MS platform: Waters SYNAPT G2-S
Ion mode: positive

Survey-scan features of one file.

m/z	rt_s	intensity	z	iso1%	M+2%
326.9404	497	3.3e3	-	-	-
346.0466	497	2.8e3	-	-	-
457.9619	497	1.9e3	-	-	-
614.9226	497	1.6e3	-	-	-
475.9299	497	1.5e3	-	-	-
491.9078	497	1.1e3	-	-	-
365.1565	497	1.1e3	-	-	-
301.1506	502	7.7e3	-	-	-
322.1866	502	7.2e3	-	-	-
171.1496	502	6.6e3	-	-	-
308.2179	502	5.8e3	1	29	-
686.0097	502	4.7e3	-	-	-
188.1760	502	4.0e3	-	-	-
834.2367	502	4.0e3	-	-	-
826.9955	502	3.6e3	-	-	-
833.0124	502	3.5e3	-	-	-
701.9819	502	3.4e3	-	-	-
455.2838	502	3.1e3	-	-	-
273.0042	502	2.8e3	-	-	-
298.1866	502	2.4e3	-	-	-
374.2309	502	2.3e3	-	-	-
129.1390	502	1.7e3	-	-	-
200.1274	502	1.7e3	-	-	-
576.9656	502	1.6e3	-	-	-
230.2477	502	1.5e3	-	-	-
112.1127	502	1.2e3	-	-	-
205.0683	505	8.3e3	-	-	-
246.1812	505	7.6e3	-	-	-
375.2235	505	7.0e3	-	-	-
795.0572	505	7.0e3	-	-	-
273.0180	505	6.4e3	-	-	-
813.0269	505	5.8e3	-	-	-
210.1127	505	5.6e3	-	-	-
366.2126	505	5.5e3	-	-	-
523.0461	505	5.4e3	-	-	-
664.0291	505	5.3e3	-	-	-
148.0043	505	4.9e3	-	-	-
571.8348	505	4.8e3	2	74	-
421.1841	505	4.6e3	-	-	-
503.3175	505	4.6e3	-	-	-
411.1633	505	3.9e3	-	-	-
100.0763	505	3.8e3	-	-	-
296.1133	505	3.3e3	-	-	-
452.1905	505	3.0e3	-	-	-
143.1184	505	2.9e3	-	-	-
520.3382	505	2.7e3	-	-	-
194.1177	505	2.6e3	-	-	-
524.3698	505	2.3e3	-	-	-
374.1099	505	1.9e3	-	-	-
816.3834	505	1.7e3	-	-	-
428.2854	505	1.5e3	-	-	-
111.0558	509	8.8e3	-	-	-
496.3386	509	6.8e3	-	-	-
469.0476	509	6.4e3	-	-	-
158.0816	509	6.2e3	-	-	-
127.0392	509	6.0e3	-	-	-
448.2574	509	5.7e3	-	-	-
796.9026	509	5.4e3	2	135	-
482.1988	509	4.7e3	-	-	-
553.2365	509	4.7e3	-	-	-
341.1216	509	4.2e3	-	-	-
140.0702	509	3.8e3	-	-	-
170.0815	509	3.5e3	-	-	-
282.1546	509	3.1e3	-	-	-
552.2399	509	2.9e3	-	-	-
123.0550	509	2.8e3	-	-	-
128.1078	509	2.6e3	-	-	-
243.0952	509	2.5e3	-	-	-
512.2115	509	2.4e3	-	-	-
166.0866	509	2.3e3	-	-	-
232.1181	509	2.1e3	-	-	-
568.3377	509	2.0e3	-	-	-
544.3366	509	2.0e3	-	-	-
309.1652	509	1.9e3	-	-	-
155.0821	509	1.8e3	-	-	-
419.1420	514	7.9e3	-	-	-
292.1183	514	7.8e3	-	-	-
835.3730	514	6.8e3	-	-	-
228.0686	514	6.6e3	-	-	-
371.1325	514	6.1e3	-	-	-
819.3985	514	5.2e3	-	-	-
130.0503	514	4.1e3	-	-	-
264.1230	514	3.6e3	-	-	-
583.2466	514	3.5e3	-	-	-
355.1573	514	2.6e3	-	-	-
508.2138	514	1.9e3	-	-	-
416.1558	514	1.8e3	-	-	-
222.0433	518	8.4e3	-	-	-
463.1359	518	8.0e3	-	-	-
204.0326	518	6.5e3	-	-	-
407.0756	518	5.6e3	-	-	-
399.0904	518	4.5e3	-	-	-
184.0734	518	4.5e3	-	-	-
640.2689	518	4.4e3	-	-	-
456.1861	518	3.7e3	-	-	-
412.1598	518	3.4e3	-	-	-
220.0812	518	3.0e3	-	-	-
192.1229	518	3.0e3	-	-	-
126.0553	518	2.4e3	-	-	-
184.0601	518	2.4e3	-	-	-
186.0760	518	2.0e3	-	-	-
350.1203	523	7.7e3	-	-	-
366.0946	523	7.0e3	-	-	-
430.3020	523	5.9e3	-	-	-
162.0761	523	5.8e3	-	-	-
342.1384	523	5.6e3	-	-	-
534.2945	523	5.4e3	-	-	-
291.0699	523	5.2e3	-	-	-
201.0874	523	3.9e3	-	-	-
311.1311	523	3.9e3	-	-	-
385.1124	523	3.9e3	-	-	-
183.0772	523	3.4e3	-	-	-
413.1875	523	3.4e3	-	-	-
404.2858	523	3.3e3	-	-	-
518.3201	523	3.3e3	-	-	-
209.0912	523	2.4e3	-	-	-
324.1294	523	2.3e3	-	-	-
611.1834	523	1.8e3	-	-	-
196.0964	526	9.3e3	-	-	-
361.1389	526	8.4e3	-	-	-
182.0801	526	6.0e3	-	-	-
246.0973	526	5.7e3	-	-	-
158.1292	526	4.5e3	-	-	-
567.3845	526	4.3e3	-	-	-
240.2324	526	3.8e3	-	-	-
342.1127	526	3.8e3	-	-	-
156.0662	526	3.7e3	-	-	-
199.1147	526	3.6e3	-	-	-
249.1339	526	2.7e3	-	-	-
310.1758	531	2.2e3	-	-	-
484.1717	535	8.1e3	-	-	-
370.0998	535	6.3e3	-	-	-
141.0121	535	2.4e3	-	-	-
125.0172	535	2.3e3	-	-	-
226.0596	535	2.2e3	-	-	-
514.5338	535	1.2e3	-	-	-
408.0554	539	8.7e3	-	-	-
290.0332	539	3.4e3	-	-	-
458.2495	539	2.4e3	-	-	-
684.2012	544	8.0e3	1	69	50
239.1135	544	5.4e3	-	-	-
225.1233	544	4.3e3	-	-	-
213.1238	544	4.2e3	-	-	-
255.0914	544	2.6e3	-	-	-
169.1338	544	1.6e3	-	-	-
326.3783	544	1.2e3	-	-	-
152.0379	547	9.3e3	-	-	-
208.1697	547	5.2e3	-	-	-
283.1223	547	4.8e3	-	-	-
355.0692	547	3.7e3	-	-	-
731.7292	547	2.9e3	3	104	-
207.0229	547	2.9e3	-	-	-
281.0510	547	2.8e3	-	-	-
492.2572	547	2.5e3	-	-	-
235.1189	547	2.1e3	-	-	-
341.0179	547	1.9e3	-	-	-
348.0700	547	1.8e3	-	-	-
361.3658	547	1.6e3	-	-	-
195.9944	552	5.4e3	-	-	-
246.9330	552	4.6e3	-	-	-
444.2552	552	3.1e3	-	-	-
409.2810	552	1.4e3	-	-	-
240.2685	552	1.1e3	-	-	-
334.3375	552	1.0e3	-	-	-
381.2506	556	4.0e3	-	-	-
365.1563	556	1.8e3	-	-	-
701.4084	556	1.6e3	-	-	-
483.2164	556	1.3e3	-	-	-
409.1820	556	1.3e3	-	-	-
548.1498	561	8.2e3	-	-	-
280.0092	561	7.8e3	-	-	-
241.0951	561	6.0e3	-	-	-
407.2031	561	3.9e3	-	-	-
156.0424	561	2.9e3	-	-	-
744.7725	565	2.2e3	-	-	-
310.0187	568	8.3e3	-	-	-
568.7042	568	4.2e3	-	-	-
222.8236	568	2.9e3	-	-	-
511.7466	568	2.2e3	-	-	-
224.8210	568	1.6e3	-	-	-
762.6603	573	8.0e3	-	-	-
846.6046	573	7.1e3	-	-	-
667.7599	573	6.7e3	-	-	-
137.0459	573	6.7e3	-	-	-
249.0034	573	4.4e3	-	-	-
609.7193	573	2.4e3	-	-	-
441.7900	577	8.2e3	-	-	-
539.7671	577	6.6e3	-	-	-
765.7395	577	5.6e3	-	-	-
785.7055	577	2.6e3	-	-	-
246.0040	577	2.6e3	-	-	-
735.7201	582	7.6e3	-	-	-
432.8693	582	7.5e3	-	-	-
835.6914	582	7.4e3	-	-	-
388.8601	582	6.2e3	-	-	-
764.6594	582	6.2e3	-	-	-
722.7265	582	5.9e3	-	-	-
250.9123	582	5.7e3	-	-	-
626.7473	582	5.5e3	-	-	-
834.6963	582	5.3e3	-	-	-
555.7982	582	5.1e3	-	-	-
332.8165	582	4.9e3	-	-	-
791.6858	582	3.9e3	-	-	-
595.7318	582	3.4e3	-	-	-
822.7093	582	3.2e3	-	-	-
693.7086	582	2.5e3	-	-	-
766.6563	582	2.2e3	-	-	-
416.7605	582	1.5e3	-	-	-
177.1795	582	1.3e3	-	-	-
212.8521	582	1.0e3	-	-	-
610.7157	586	9.3e3	-	-	-
566.7061	586	9.1e3	-	-	-
526.7714	586	8.8e3	-	-	-
708.6928	586	8.4e3	-	-	-
512.7390	586	8.3e3	-	-	-
746.6285	586	7.9e3	-	-	-
316.7855	586	7.9e3	-	-	-
468.7300	586	7.5e3	-	-	-
844.6086	586	7.5e3	-	-	-
748.6255	586	6.7e3	-	-	-
550.6750	586	6.1e3	-	-	-
648.6521	586	5.9e3	-	-	-
528.7695	586	5.1e3	-	-	-
430.7936	586	4.7e3	-	-	-
664.6828	586	4.6e3	-	-	-
470.7282	586	4.3e3	-	-	-
650.6502	586	4.0e3	-	-	-
666.6806	586	3.6e3	-	-	-
802.5946	586	3.6e3	-	-	-
704.6204	586	3.5e3	-	-	-
786.5631	586	2.3e3	-	-	-
590.6103	591	8.9e3	1	53	68
454.6966	591	8.7e3	-	-	-
508.6646	591	6.2e3	-	-	-
372.7515	591	5.8e3	-	-	-
359.9910	591	5.0e3	-	-	-
322.0354	591	4.2e3	-	-	-
552.6735	591	3.9e3	-	-	-
606.6413	591	3.7e3	-	-	-
510.6630	591	3.7e3	-	-	-
646.5765	591	3.0e3	-	-	-
690.5868	591	2.7e3	-	-	-
456.6958	591	1.9e3	-	-	-
239.9494	591	1.9e3	-	-	-
160.9016	591	1.8e3	-	-	-
320.0740	594	7.6e3	-	-	-
358.0298	594	6.8e3	-	-	-
834.8594	594	4.3e3	-	-	-
264.1076	594	2.9e3	-	-	-
458.4707	594	1.3e3	-	-	-
272.9772	598	9.3e3	-	-	-
189.1236	598	7.9e3	-	-	-
236.0584	598	6.9e3	-	-	-
369.2488	598	6.9e3	-	-	-
779.1477	598	3.1e3	-	-	-
170.0928	598	3.0e3	-	-	-
241.1548	598	2.7e3	-	-	-
780.1475	598	2.6e3	-	-	-
592.2120	598	2.1e3	-	-	-
178.1077	598	2.0e3	-	-	-
439.1947	598	1.2e3	-	-	-
326.3779	598	1.0e3	-	-	-
688.5920	603	4.7e3	-	-	-
381.2508	603	3.9e3	-	-	-
534.2934	603	3.0e3	-	-	-
307.0433	603	2.8e3	-	-	-
365.1564	603	1.7e3	-	-	-
620.2246	603	1.7e3	-	-	-
409.1828	603	1.4e3	-	-	-
409.2815	603	1.2e3	-	-	-
316.1747	607	7.3e3	-	-	-
754.7814	607	7.1e3	2	84	-
280.1861	607	2.0e3	-	-	-
474.7533	607	1.7e3	-	-	-
558.3651	607	1.6e3	-	-	-
585.1390	612	7.7e3	-	-	-
290.0637	612	4.9e3	-	-	-
735.8020	612	3.0e3	2	85	-
836.3498	612	3.0e3	-	-	-
188.0921	612	2.4e3	-	-	-
216.0868	615	7.6e3	-	-	-
234.0972	615	6.9e3	-	-	-
484.1068	615	6.8e3	-	-	-
102.0555	615	5.0e3	-	-	-
216.1228	615	4.0e3	-	-	-
429.0855	615	3.6e3	-	-	-
266.1228	615	3.0e3	-	-	-
308.2176	615	2.0e3	-	-	-
373.1004	615	1.8e3	-	-	-
192.1232	615	1.6e3	-	-	-
357.2480	615	1.6e3	-	-	-
283.1224	620	8.9e3	-	-	-
236.0585	620	5.3e3	-	-	-
697.2674	620	4.7e3	-	-	-
279.6857	620	4.7e3	-	-	-
124.0875	620	4.2e3	-	-	-
265.1119	620	3.7e3	-	-	-
246.1811	620	3.3e3	-	-	-
484.2747	620	3.2e3	-	-	-
118.0867	620	3.0e3	-	-	-
682.3845	620	2.9e3	-	-	-
538.2057	620	2.4e3	-	-	-
832.4034	620	2.4e3	-	-	-
122.0718	620	2.4e3	-	-	-
530.2756	620	1.9e3	-	-	-
350.2281	620	1.6e3	-	-	-
144.0483	620	1.6e3	-	-	-
168.0661	620	1.6e3	-	-	-
416.2621	620	1.4e3	-	-	-
255.0976	624	7.3e3	-	-	-
232.0816	624	7.1e3	-	-	-
246.0976	624	6.9e3	-	-	-
226.0710	624	6.0e3	-	-	-
306.0586	624	6.0e3	-	-	-
144.1023	624	5.6e3	-	-	-
211.0712	624	4.2e3	-	-	-
162.0552	624	3.7e3	-	-	-
761.2175	624	3.2e3	-	-	-
170.0816	624	2.9e3	-	-	-
835.2401	624	2.8e3	-	-	-
301.0791	624	2.6e3	-	-	-
134.0605	624	2.6e3	-	-	-
817.3391	624	1.4e3	-	-	-
361.3652	624	1.3e3	-	-	-
240.2686	624	1.0e3	-	-	-
758.2202	628	9.4e3	1	77	62
331.1111	628	7.8e3	-	-	-
330.0588	628	6.1e3	-	-	-
157.0612	628	5.3e3	-	-	-
192.0659	628	4.0e3	-	-	-
610.1828	628	3.4e3	1	59	-
514.5339	628	1.2e3	-	-	-
363.0795	633	8.4e3	-	-	-
180.0878	633	7.5e3	-	-	-
750.2395	633	7.0e3	-	-	-
356.0848	633	6.4e3	-	-	-
511.2976	633	6.4e3	2	48	-
503.3177	633	5.3e3	-	-	-
386.0260	633	5.2e3	-	-	-
148.0608	633	4.6e3	-	-	-
213.1238	633	4.3e3	-	-	-
824.8353	633	4.3e3	-	-	-
375.2123	633	3.1e3	-	-	-
268.0513	633	3.1e3	-	-	-
305.1342	633	2.9e3	-	-	-
312.1283	633	2.8e3	-	-	-
259.0922	633	2.4e3	-	-	-
184.0909	633	2.3e3	-	-	-
482.3085	633	2.2e3	-	-	-
239.1148	633	1.5e3	-	-	-
341.0173	633	1.4e3	-	-	-
298.1870	633	1.3e3	-	-	-
488.2653	633	1.2e3	-	-	-
432.1159	636	7.2e3	-	-	-
126.0224	636	7.1e3	-	-	-
832.2377	636	6.5e3	-	-	-
261.1089	636	5.6e3	-	-	-
833.2396	636	5.6e3	-	-	-
834.2372	636	5.1e3	-	-	-
434.1173	636	4.2e3	-	-	-
686.2001	636	4.1e3	1	55	-
202.0710	641	8.1e3	-	-	-
123.0558	641	2.9e3	-	-	-
361.1959	641	2.8e3	-	-	-
355.0696	641	2.4e3	-	-	-
140.0711	641	2.4e3	-	-	-
396.1613	641	2.3e3	-	-	-
212.1285	650	8.6e3	-	-	-
542.0667	650	5.1e3	-	-	-
578.3029	650	3.7e3	-	-	-
116.0711	650	2.0e3	-	-	-
163.0601	654	9.4e3	-	-	-
405.0082	654	7.2e3	-	-	-
109.0287	654	4.1e3	-	-	-
190.0976	657	8.5e3	-	-	-
216.0867	657	8.4e3	-	-	-
310.1758	657	8.0e3	-	-	-
220.0819	657	7.7e3	-	-	-
300.1185	657	6.2e3	-	-	-
282.1082	657	5.3e3	-	-	-
297.1445	657	5.0e3	-	-	-
240.2321	657	4.9e3	-	-	-
229.1182	657	4.1e3	-	-	-
186.1060	657	4.1e3	-	-	-
162.0558	657	3.9e3	-	-	-
244.1185	657	3.0e3	-	-	-
446.1311	657	2.9e3	-	-	-
220.1085	657	2.6e3	-	-	-
332.0950	662	6.9e3	-	-	-
381.1014	662	5.6e3	-	-	-
300.2026	662	4.3e3	-	-	-
629.8230	662	4.2e3	2	73	-
721.3494	666	2.1e3	-	-	-
288.1061	671	5.7e3	-	-	-
774.3442	671	4.6e3	2	79	-
300.9426	671	3.9e3	-	-	-
286.9899	675	9.3e3	-	-	-
756.3695	675	3.0e3	-	-	-
844.3760	675	2.0e3	-	-	-
438.9149	680	6.9e3	-	-	-
